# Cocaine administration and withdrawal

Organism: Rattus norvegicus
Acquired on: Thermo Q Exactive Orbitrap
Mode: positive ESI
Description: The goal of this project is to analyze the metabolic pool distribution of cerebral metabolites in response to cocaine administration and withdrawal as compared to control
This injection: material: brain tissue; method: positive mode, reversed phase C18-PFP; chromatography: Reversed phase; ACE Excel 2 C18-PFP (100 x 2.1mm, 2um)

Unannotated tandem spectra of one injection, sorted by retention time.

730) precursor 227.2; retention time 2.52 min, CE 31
209.2 100; 100.2 6; 210.2 6

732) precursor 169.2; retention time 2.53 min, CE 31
151.1 100

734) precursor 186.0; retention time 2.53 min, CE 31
110.1 100; 169.1 47; 167.1 37; 111.1 26; 168.1 26; 170.1 11; 157.0 7; 158.0 6; 140.1 6; 126.1 6
139.0 4; 123.2 4; 143.1 3

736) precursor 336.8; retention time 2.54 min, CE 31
319.2 100; 291.1 91; 295.2 44; 309.3 41; 320.2 22; 304.2 21; 310.3 20; 305.2 18; 308.2 16; 277.2 15
318.2 14; 279.3 14; 252.2 13; 321.1 12; 280.2 10; 187.1 10; 293.1 10; 322.2 9

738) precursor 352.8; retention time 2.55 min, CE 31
214.0 100; 311.2 92; 202.0 73; 215.0 63; 216.0 63; 294.4 60; 335.1 43; 217.1 37; 336.3 33; 334.1 33
123.3 32; 203.2 29; 308.2 28; 232.1 27; 333.1 23; 233.3 21; 295.3 20; 212.2 18

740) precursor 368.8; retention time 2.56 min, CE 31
185.1 100; 341.3 36; 339.2 22; 326.6 22; 338.2 20; 350.3 19; 360.4 14; 351.3 13; 340.2 13; 308.2 12
354.1 11; 359.4 9; 352.3 9; 309.2 8; 322.3 8; 361.2 7; 337.0 7; 342.1 7

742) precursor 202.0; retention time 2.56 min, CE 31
143.1 100; 184.1 36; 183.1 31; 159.1 24; 185.2 24; 129.2 16; 156.2 12; 173.1 10; 142.2 9; 155.3 9
144.1 9; 127.2 8; 157.2 8; 174.2 7; 160.1 7; 111.1 5; 194.0 5; 113.1 4

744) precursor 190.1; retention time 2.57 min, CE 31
172.0 100; 190.0 24; 173.0 10; 144.1 7

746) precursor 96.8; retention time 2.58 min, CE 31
79.1 100; 68.7 64; 55.4 29; 82.1 21; 67.1 11

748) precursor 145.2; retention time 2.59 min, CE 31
85.1 100; 127.1 46; 86.1 6; 103.1 5

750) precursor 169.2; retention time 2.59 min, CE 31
151.1 100; 150.2 23; 152.1 5

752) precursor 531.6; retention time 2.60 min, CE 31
519.6 100; 490.2 7; 479.7 6; 488.4 5; 430.3 5; 445.8 3
